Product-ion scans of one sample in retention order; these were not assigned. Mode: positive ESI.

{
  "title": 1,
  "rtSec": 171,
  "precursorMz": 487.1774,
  "peaks": [[175.0378,39],[189.0539,94],[201.0562,38],[217.0467,76],[227.0721,46],[229.0488,101],[229.0877,274],[230.0919,56],[243.1019,212],[244.0748,34],[244.1086,28],[245.1172,93],[259.0968,1000],[260.0979,186],[370.0755,34],[371.1038,26],[379.1168,60],[386.1064,31]]
}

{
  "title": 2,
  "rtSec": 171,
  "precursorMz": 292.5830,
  "peaks": [[251.0690,1000],[252.0717,129],[269.0791,244],[270.0811,28],[277.0773,32],[285.0400,20],[290.0831,41]]
}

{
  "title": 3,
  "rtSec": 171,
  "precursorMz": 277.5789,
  "peaks": [[109.0999,180],[145.0244,108],[161.0345,124],[185.0644,122],[187.0481,119],[205.0526,111],[229.0785,169],[230.9595,122],[236.0865,119],[243.0610,108],[248.0755,108],[249.0396,114],[256.0475,108],[257.0810,188],[258.8509,127],[266.0689,780],[274.0594,328],[275.0743,1000]]
}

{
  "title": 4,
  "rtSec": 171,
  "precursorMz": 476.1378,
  "peaks": [[213.0562,30],[229.0865,289],[230.0877,47],[245.1160,84],[251.0681,1000],[252.0704,117],[269.0798,159],[371.1056,72],[372.1086,21],[380.1096,25]]
}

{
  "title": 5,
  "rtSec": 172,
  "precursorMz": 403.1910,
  "peaks": [[80.9467,418],[90.9788,189],[201.1367,204],[229.0872,488],[257.0506,214],[258.1069,244],[266.0688,552],[267.0551,214],[275.0778,259],[297.0849,199],[303.0552,308],[310.6692,209],[335.1212,333],[336.9907,264],[371.1045,1000],[374.1053,214],[401.0673,244],[403.1907,512]]
}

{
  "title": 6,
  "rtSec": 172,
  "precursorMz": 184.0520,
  "peaks": [[95.0145,281],[97.9681,439],[141.9586,738],[143.0937,362],[152.0294,326],[155.9784,186],[156.1376,860],[159.9688,1000],[160.0070,208],[161.0394,955],[161.1043,638],[167.8597,199],[170.0345,620],[173.0427,253],[174.0498,186],[181.1236,208],[182.0499,670],[184.0513,281]]
}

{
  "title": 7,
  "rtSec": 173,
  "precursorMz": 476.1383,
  "peaks": [[213.0571,21],[229.0866,339],[230.0910,57],[245.1169,161],[251.0681,1000],[252.0745,111],[269.0796,237],[371.1021,103],[380.1072,32]]
}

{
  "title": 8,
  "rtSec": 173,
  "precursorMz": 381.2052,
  "peaks": [[152.0842,84],[155.0876,92],[211.0692,145],[223.9958,84],[230.0947,107],[255.7777,86],[257.0643,422],[266.0729,550],[271.0953,198],[275.0309,141],[275.0745,240],[285.1570,92],[289.0592,103],[297.1107,86],[313.1431,765],[362.1134,221],[365.0740,90],[371.1040,1000]]
}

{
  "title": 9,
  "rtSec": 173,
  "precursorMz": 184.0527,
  "peaks": [[81.0724,188],[97.9691,445],[113.9647,223],[125.0626,154],[128.0685,205],[131.0459,151],[141.0681,236],[141.9566,585],[143.0874,277],[152.0313,305],[159.9710,647],[161.0354,627],[161.0988,1000],[163.1100,154],[169.0623,151],[170.0414,548],[179.0469,562],[182.0495,613]]
}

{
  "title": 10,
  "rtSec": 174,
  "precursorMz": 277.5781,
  "peaks": [[186.0631,134],[211.0689,157],[213.0600,220],[229.0861,354],[231.0659,184],[231.0998,154],[239.0513,131],[249.0781,118],[256.0497,121],[256.0888,177],[257.0638,367],[259.0911,285],[265.0216,144],[266.0690,246],[267.0739,236],[274.0508,151],[274.0836,302],[275.0742,1000]]
}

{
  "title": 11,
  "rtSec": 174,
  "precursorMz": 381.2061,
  "peaks": [[138.0236,86],[215.0346,99],[229.0900,162],[243.0463,105],[248.0589,90],[256.0812,99],[257.0787,214],[266.0657,162],[267.9904,99],[271.0982,137],[303.0520,113],[313.1442,769],[313.2149,128],[333.0800,143],[361.0529,103],[362.0972,153],[371.1057,1000],[372.1058,177]]
}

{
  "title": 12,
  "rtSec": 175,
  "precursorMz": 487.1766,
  "peaks": [[131.0511,29],[189.0555,68],[205.0513,52],[213.0569,29],[217.0459,30],[229.0475,39],[229.0866,243],[230.0887,38],[243.1008,174],[244.0709,26],[244.1061,32],[245.1169,69],[259.0960,1000],[260.1024,155],[261.1047,56],[370.1163,23],[379.1194,44],[386.1054,42]]
}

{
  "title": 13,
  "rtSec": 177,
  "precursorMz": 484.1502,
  "peaks": [[175.0402,25],[189.0538,113],[205.0486,27],[213.0539,60],[229.0523,99],[229.0858,235],[231.0996,33],[243.1005,119],[251.0709,102],[252.0682,77],[253.0764,133],[259.0974,1000],[260.1038,60],[273.0812,38],[369.1078,50],[370.1096,35],[371.1015,45],[379.1207,56]]
}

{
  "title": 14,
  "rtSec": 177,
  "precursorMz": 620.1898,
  "peaks": [[155.0846,593],[224.0663,741],[226.9567,790],[228.0751,852],[229.0832,593],[251.0633,716],[262.0788,963],[266.0716,556],[273.0784,543],[361.2435,864],[377.0817,593],[380.0919,629],[384.0345,556],[384.1133,716],[386.1012,951],[393.1078,839],[401.1164,876],[506.1521,1000]]
}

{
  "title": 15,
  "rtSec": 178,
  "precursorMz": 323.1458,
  "peaks": [[153.1350,77],[155.0890,137],[227.0729,83],[229.0849,163],[253.0899,172],[255.0642,74],[280.1278,71],[281.0781,1000],[282.0817,242],[283.0738,76],[283.0880,89],[290.0775,322],[297.1129,146],[299.0918,162],[300.0898,102],[311.0925,61],[321.1447,83],[323.1475,340]]
}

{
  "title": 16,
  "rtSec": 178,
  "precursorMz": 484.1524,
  "peaks": [[189.0532,50],[205.0505,59],[217.0513,44],[229.0478,79],[229.0872,138],[230.0837,41],[243.0691,33],[243.0986,83],[251.0675,39],[252.0718,129],[253.0723,57],[253.1371,42],[259.0974,1000],[260.0983,82],[275.0712,46],[371.1044,51],[372.1193,39],[379.1202,82]]
}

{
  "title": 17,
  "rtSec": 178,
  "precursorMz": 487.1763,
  "peaks": [[175.0388,38],[189.0536,105],[201.0571,48],[205.0489,42],[213.0590,47],[217.0499,53],[227.0715,67],[229.0515,77],[229.0858,434],[230.0516,39],[230.0899,103],[243.1008,152],[245.1156,91],[259.0964,1000],[260.1008,195],[261.0997,30],[370.0939,34],[386.1120,52]]
}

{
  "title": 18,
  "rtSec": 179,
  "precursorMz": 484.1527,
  "peaks": [[187.0725,36],[189.0549,111],[201.0520,45],[205.0507,53],[229.0470,103],[229.0873,196],[243.1061,177],[245.1185,47],[251.0721,60],[252.0722,93],[253.0759,76],[259.0972,1000],[260.0974,84],[273.0783,49],[369.1059,63],[370.0855,65],[378.1164,51],[379.1201,92]]
}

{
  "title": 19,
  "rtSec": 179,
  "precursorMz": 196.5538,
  "peaks": [[123.1011,66],[126.9572,61],[129.0717,141],[134.0223,198],[138.0321,53],[143.0236,168],[152.0303,427],[155.0869,188],[161.0089,54],[161.0370,989],[165.0678,56],[170.0403,1000],[176.0396,121],[179.0493,252],[182.0528,301],[185.0336,87],[185.0583,88],[193.0552,242]]
}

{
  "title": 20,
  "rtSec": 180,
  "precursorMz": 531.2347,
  "peaks": [[81.0318,126],[164.1526,108],[185.0603,108],[191.9848,123],[203.0745,108],[209.0504,144],[243.1740,162],[258.0070,108],[259.0966,1000],[260.1039,272],[267.0864,114],[273.0814,120],[282.0826,240],[302.1240,111],[303.1903,123],[358.6578,153],[402.1573,117],[408.1114,129]]
}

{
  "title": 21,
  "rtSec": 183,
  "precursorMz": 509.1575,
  "peaks": [[229.0854,22],[251.0692,503],[252.0726,83],[253.0748,21],[265.0837,143],[267.0437,20],[269.0775,120],[280.1288,30],[281.0796,1000],[282.0819,203],[283.0902,44],[285.1106,23],[299.0920,156],[300.0938,49],[371.1008,22]]
}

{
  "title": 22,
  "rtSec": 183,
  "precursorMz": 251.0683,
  "peaks": [[90.9765,19],[101.0570,31],[105.0702,28],[152.0330,26],[180.0459,35],[193.0834,48],[195.0652,73],[213.0558,21],[220.0641,31],[225.0908,33],[226.9956,28],[229.0827,23],[232.9835,24],[236.0775,24],[247.0820,14],[249.1108,22],[251.0697,1000]]
}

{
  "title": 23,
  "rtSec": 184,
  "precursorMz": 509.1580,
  "peaks": [[229.0845,22],[251.0687,570],[252.0735,115],[265.0828,232],[266.0938,22],[267.0960,59],[269.0795,110],[281.0798,1000],[282.0824,216],[299.0926,196],[300.0952,31]]
}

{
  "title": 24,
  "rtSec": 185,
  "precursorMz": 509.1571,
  "peaks": [[251.0678,442],[252.0720,89],[265.0854,212],[266.0877,39],[267.1023,59],[269.0812,77],[270.0830,28],[281.0785,1000],[282.0819,135],[283.0825,34],[299.0884,178],[394.1164,23]]
}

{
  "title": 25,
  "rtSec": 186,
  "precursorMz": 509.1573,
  "peaks": [[251.0671,629],[252.0722,80],[265.0848,177],[266.0852,31],[267.0997,56],[269.0782,105],[281.0791,1000],[282.0826,125],[283.0917,34],[299.0895,138],[300.0883,28]]
}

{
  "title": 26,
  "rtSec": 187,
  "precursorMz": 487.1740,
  "peaks": [[175.0407,26],[189.0524,75],[205.0514,40],[213.0519,43],[217.0502,57],[227.0697,56],[229.0491,102],[229.0875,245],[230.0547,27],[230.0854,48],[231.0647,26],[243.1059,129],[244.0988,35],[245.1164,50],[259.0977,1000],[260.1013,168],[373.1211,35],[379.1199,36]]
}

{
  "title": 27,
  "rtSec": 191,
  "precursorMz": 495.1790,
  "peaks": [[229.0831,24],[251.0355,27],[251.0681,368],[252.0720,53],[265.0833,1000],[266.0866,176],[267.0986,370],[268.1031,71],[269.0757,47],[270.0862,29],[285.1081,38],[387.1153,23]]
}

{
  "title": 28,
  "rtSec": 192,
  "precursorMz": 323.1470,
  "peaks": [[131.0909,32],[167.0333,34],[185.0618,34],[203.0350,35],[213.0525,33],[221.2265,33],[239.0681,40],[241.0525,77],[255.0630,43],[267.0338,49],[281.0793,1000],[282.0841,175],[283.0772,35],[285.1090,59],[290.0826,101],[297.1116,79],[299.0890,133],[300.0982,37]]
}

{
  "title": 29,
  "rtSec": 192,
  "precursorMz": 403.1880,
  "peaks": [[80.9463,325],[149.0115,253],[229.0833,269],[229.9640,157],[260.0962,241],[272.0720,225],[274.1773,173],[275.0746,329],[312.3254,165],[335.1196,181],[345.2298,297],[350.0685,241],[371.1071,1000],[372.1049,193],[384.1033,193],[389.1130,181],[394.1305,297],[403.1931,422]]
}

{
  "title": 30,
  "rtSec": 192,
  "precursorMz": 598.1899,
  "peaks": [[81.0311,630],[133.1000,264],[229.0809,396],[243.1716,923],[273.0775,362],[274.0778,268],[282.0836,366],[299.0930,255],[343.2207,272],[345.2428,1000],[369.1027,868],[370.0928,400],[371.1089,625],[372.1169,315],[378.1177,315],[379.1274,336],[380.1270,349],[484.1520,549]]
}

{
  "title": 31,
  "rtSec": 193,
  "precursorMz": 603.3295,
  "peaks": [[81.0314,174],[125.0576,263],[183.0991,45],[229.0827,45],[243.1730,469],[244.1730,77],[255.0653,30],[261.1746,39],[281.0771,125],[345.2399,1000],[346.2405,154],[347.2526,41],[349.1412,353],[350.1450,38],[361.2358,31],[386.1079,127],[387.1155,41],[491.1462,101]]
}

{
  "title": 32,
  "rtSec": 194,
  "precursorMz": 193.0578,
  "peaks": [[98.9575,145],[107.9745,164],[125.9606,129],[133.1034,133],[134.0208,203],[135.0428,383],[143.0268,363],[147.9561,141],[152.0275,285],[161.0393,730],[170.0413,492],[170.8687,148],[174.0383,137],[178.0244,180],[178.0584,180],[182.0521,258],[184.1869,195],[193.0561,1000]]
}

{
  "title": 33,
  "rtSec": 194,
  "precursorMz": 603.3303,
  "peaks": [[81.0311,113],[125.0570,144],[135.1187,61],[201.0582,59],[203.1816,64],[229.0872,97],[243.1716,261],[244.1727,101],[281.0764,84],[345.2418,1000],[346.2449,285],[349.1423,528],[350.1465,84],[386.1068,123],[393.1312,64],[395.1232,56],[491.1440,152],[491.6809,52]]
}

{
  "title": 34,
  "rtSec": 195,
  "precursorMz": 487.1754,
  "peaks": [[187.0412,41],[189.0513,53],[217.0493,37],[217.0869,34],[227.0688,31],[229.0512,68],[229.0861,325],[230.0902,49],[243.1006,215],[244.1103,41],[245.1206,101],[259.0977,1000],[260.1002,192],[266.0714,45],[370.0998,38],[379.1163,40],[386.1031,49],[395.1152,38]]
}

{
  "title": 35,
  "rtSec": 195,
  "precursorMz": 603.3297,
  "peaks": [[81.0311,219],[125.0584,180],[143.0716,30],[243.1717,310],[244.1790,42],[280.1319,39],[281.0763,127],[343.2197,53],[345.2405,1000],[346.2461,347],[347.2432,57],[349.1430,360],[350.1385,38],[370.0925,38],[371.1061,26],[386.1078,62],[491.1412,54],[492.1537,28]]
}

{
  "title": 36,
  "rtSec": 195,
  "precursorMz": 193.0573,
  "peaks": [[97.9840,177],[107.0868,292],[128.0540,126],[128.9491,183],[133.0437,486],[143.0247,217],[152.0303,714],[153.0693,166],[155.0844,417],[157.0633,200],[161.0385,1000],[169.0587,189],[170.0399,474],[177.0553,234],[178.0621,217],[178.9835,217],[179.0489,240],[185.0610,474]]
}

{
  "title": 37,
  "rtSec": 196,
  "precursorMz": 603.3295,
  "peaks": [[81.0312,101],[125.0583,203],[163.1494,72],[183.1006,51],[243.1714,351],[244.1780,41],[261.1848,63],[281.0773,143],[343.2236,37],[345.2406,1000],[346.2423,236],[349.1440,459],[350.1485,61],[371.1080,55],[386.1111,52],[393.1280,48],[395.1151,77],[491.1455,97]]
}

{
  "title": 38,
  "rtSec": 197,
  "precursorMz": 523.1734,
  "peaks": [[95.0854,31],[159.0314,33],[227.0700,35],[259.0995,48],[265.0836,1000],[266.0859,143],[267.0995,369],[281.0789,591],[282.0822,69],[283.0987,50],[285.1063,40],[287.0760,38],[299.0943,178],[358.6504,49],[371.1006,95],[387.1114,32],[405.1222,73],[521.1371,58]]
}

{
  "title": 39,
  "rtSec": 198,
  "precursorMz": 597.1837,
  "peaks": [[141.0251,159],[175.0375,180],[265.0795,180],[271.9861,183],[279.0018,159],[317.0107,174],[337.1165,153],[349.1414,361],[350.1391,300],[369.1040,1000],[370.0822,321],[371.1012,780],[378.1046,165],[379.1205,422],[387.1105,202],[405.1169,193],[484.1525,217],[504.6758,156]]
}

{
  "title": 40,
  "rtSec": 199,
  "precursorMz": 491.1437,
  "peaks": [[189.0540,32],[213.0463,39],[229.0477,42],[229.0863,105],[243.0678,35],[243.1040,137],[245.1169,122],[251.0689,345],[259.0990,149],[260.1018,155],[261.1043,33],[265.0843,1000],[266.0888,102],[267.0985,211],[269.0841,53],[272.0732,53],[379.0902,42],[387.1107,44]]
}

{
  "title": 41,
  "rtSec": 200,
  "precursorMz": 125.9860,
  "peaks": [[82.0429,90],[84.9601,1000],[102.9705,175]]
}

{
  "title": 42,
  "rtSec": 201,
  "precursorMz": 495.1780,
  "peaks": [[251.0694,374],[252.0693,41],[265.0842,1000],[266.0880,138],[267.1008,285],[268.1014,63],[269.0827,60],[285.1112,71]]
}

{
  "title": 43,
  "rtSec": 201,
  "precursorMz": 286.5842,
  "peaks": [[98.0611,106],[131.0928,135],[152.0308,122],[161.1116,106],[175.0424,178],[182.0358,155],[212.0683,129],[229.0838,709],[232.2110,162],[259.0142,109],[263.0483,102],[265.0732,142],[265.1179,112],[266.0712,832],[273.0786,106],[274.0831,228],[275.0763,1000],[278.0892,185]]
}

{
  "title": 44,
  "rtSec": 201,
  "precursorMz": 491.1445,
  "peaks": [[229.0856,86],[243.1005,74],[244.1117,33],[245.1228,56],[251.0666,229],[252.0675,26],[259.0962,156],[260.0999,144],[261.1074,35],[265.0843,1000],[266.0864,127],[267.0998,241],[269.0777,33],[285.1125,43],[290.0796,42],[378.1129,25],[379.1220,29],[386.1105,51]]
}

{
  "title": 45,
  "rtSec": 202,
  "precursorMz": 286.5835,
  "peaks": [[134.0229,107],[134.1645,104],[159.0457,184],[167.1024,115],[175.0398,104],[186.0662,134],[213.0607,115],[214.0615,173],[229.0860,976],[239.0956,110],[257.0697,225],[266.0665,477],[274.9969,126],[275.0339,148],[275.0747,1000],[278.0654,159],[282.0832,131],[283.0909,181]]
}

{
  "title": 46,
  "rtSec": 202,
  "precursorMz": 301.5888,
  "peaks": [[81.0323,170],[105.0456,156],[123.1172,148],[165.1269,191],[175.0387,300],[176.0385,348],[186.0050,191],[189.0540,148],[213.0563,170],[229.0830,239],[272.0769,217],[276.9144,174],[280.0805,174],[281.0744,1000],[287.0822,161],[290.0483,165],[290.0835,617],[298.1090,230]]
}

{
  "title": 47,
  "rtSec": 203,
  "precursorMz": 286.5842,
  "peaks": [[83.0852,83],[155.0870,105],[159.0248,78],[166.0760,78],[175.0409,144],[214.0656,121],[229.0843,586],[231.0896,94],[257.0715,92],[259.0466,73],[266.0721,625],[267.0577,96],[270.2224,89],[273.0621,80],[275.0765,1000],[283.0914,64],[284.0794,69],[285.0398,69]]
}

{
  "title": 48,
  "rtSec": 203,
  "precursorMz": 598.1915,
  "peaks": [[81.0359,226],[125.0570,486],[141.0244,219],[243.1720,373],[273.0764,407],[327.1557,212],[337.1064,349],[343.2313,226],[345.2353,1000],[369.1159,658],[371.1036,425],[379.0781,284],[379.1109,332],[476.1452,291],[483.1482,555],[484.1502,301],[484.6613,223],[485.1573,281]]
}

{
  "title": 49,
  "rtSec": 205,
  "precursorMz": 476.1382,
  "peaks": [[229.0863,243],[230.0887,47],[245.1166,98],[246.1187,28],[251.0680,1000],[252.0726,59],[269.0801,174],[371.1044,105]]
}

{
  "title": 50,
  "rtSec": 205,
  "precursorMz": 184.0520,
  "peaks": [[83.0724,152],[97.9687,320],[131.9753,176],[133.0470,176],[141.9599,266],[152.0357,164],[159.9685,496],[160.0389,160],[161.0357,672],[162.9793,168],[163.0218,188],[163.1167,250],[169.0484,176],[170.0411,1000],[170.2177,172],[173.0519,418],[179.0467,688],[182.0504,644]]
}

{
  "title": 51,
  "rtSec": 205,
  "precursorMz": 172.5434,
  "peaks": [[84.0796,188],[84.9501,116],[84.9623,130],[99.0500,184],[111.0817,188],[132.0035,671],[132.9367,106],[134.9021,72],[143.9993,106],[144.0574,164],[150.0126,1000],[152.0620,140],[155.0820,101],[168.9921,116],[170.0352,198]]
}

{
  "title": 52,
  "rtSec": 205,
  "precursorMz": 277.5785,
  "peaks": [[115.0766,230],[185.9296,171],[189.0553,167],[221.0220,171],[221.1201,194],[223.1658,167],[229.0868,423],[231.0854,198],[243.0309,180],[246.7320,158],[257.0392,171],[259.1257,248],[260.0692,171],[265.0626,545],[266.0688,378],[266.7486,230],[273.0819,198],[275.0771,1000]]
}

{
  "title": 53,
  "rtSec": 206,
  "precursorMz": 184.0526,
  "peaks": [[97.9675,250],[113.9644,201],[115.9837,133],[126.0395,162],[129.0693,227],[130.0705,133],[141.9588,386],[143.0230,299],[152.0305,682],[159.9696,636],[161.0366,451],[163.1168,227],[170.0407,1000],[171.0445,149],[173.0467,295],[179.0462,740],[181.0741,133],[182.0490,640]]
}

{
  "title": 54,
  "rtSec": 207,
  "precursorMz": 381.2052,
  "peaks": [[145.0646,94],[152.0342,83],[185.0673,86],[203.0285,100],[211.0738,86],[229.0837,374],[251.0728,109],[257.0849,139],[258.0529,85],[261.0090,85],[266.0707,252],[271.0929,175],[285.0393,105],[293.0708,86],[313.1439,1000],[314.1503,308],[371.1010,859],[379.2649,90]]
}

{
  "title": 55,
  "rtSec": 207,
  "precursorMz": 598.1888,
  "peaks": [[125.0575,346],[211.0764,312],[229.0875,296],[243.1724,408],[257.0642,254],[264.0741,488],[266.0712,283],[273.0766,275],[345.2375,975],[369.1061,700],[370.1145,292],[371.0999,458],[372.1160,279],[379.1232,1000],[387.1198,271],[484.1534,471],[484.6582,354],[505.6627,233]]
}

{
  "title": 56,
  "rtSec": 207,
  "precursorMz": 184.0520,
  "peaks": [[97.9680,404],[107.9448,191],[114.9615,243],[119.0533,143],[120.0225,143],[124.0404,158],[131.9751,188],[141.9584,654],[143.0277,151],[152.0305,228],[156.1337,165],[159.9680,291],[161.0349,309],[162.0052,198],[170.0434,882],[173.0429,316],[179.0472,1000],[182.0473,559]]
}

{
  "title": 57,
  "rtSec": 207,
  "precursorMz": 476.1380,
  "peaks": [[229.0877,280],[230.0880,59],[245.1176,86],[246.1189,25],[251.0680,1000],[252.0722,105],[266.0690,26],[269.0792,227],[275.0738,32],[285.0401,25],[371.1017,50],[380.1091,56]]
}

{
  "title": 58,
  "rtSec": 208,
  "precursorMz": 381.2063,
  "peaks": [[149.0312,81],[185.0623,127],[187.0367,88],[213.0584,98],[257.0815,247],[266.0731,225],[270.1312,81],[271.0986,113],[275.0803,100],[285.0440,129],[313.1441,873],[314.1494,179],[321.0667,122],[349.1562,88],[371.1047,1000],[372.1021,143],[379.0689,82],[381.2117,112]]
}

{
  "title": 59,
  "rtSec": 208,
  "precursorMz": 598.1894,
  "peaks": [[125.0557,247],[211.0758,364],[229.0829,400],[243.1759,582],[255.0663,505],[258.0774,229],[259.0977,255],[265.0465,229],[273.0773,211],[313.0553,204],[345.2386,1000],[369.1008,655],[371.1024,429],[372.1135,196],[379.1171,858],[388.1368,305],[393.1355,338],[484.1563,811]]
}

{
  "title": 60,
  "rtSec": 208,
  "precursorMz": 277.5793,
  "peaks": [[139.0501,115],[149.0434,105],[153.9793,128],[160.9916,111],[166.0464,128],[170.0396,125],[185.0615,151],[189.0502,138],[199.0747,141],[213.0541,279],[213.0793,161],[222.9899,121],[224.9894,108],[251.0203,144],[257.0627,180],[265.0517,236],[266.0725,338],[275.0786,1000]]
}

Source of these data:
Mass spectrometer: maXis 4G
Study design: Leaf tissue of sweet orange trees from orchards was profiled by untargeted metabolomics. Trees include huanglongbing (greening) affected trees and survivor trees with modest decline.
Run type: blank
Method: maXis 4G LC-MS
Project: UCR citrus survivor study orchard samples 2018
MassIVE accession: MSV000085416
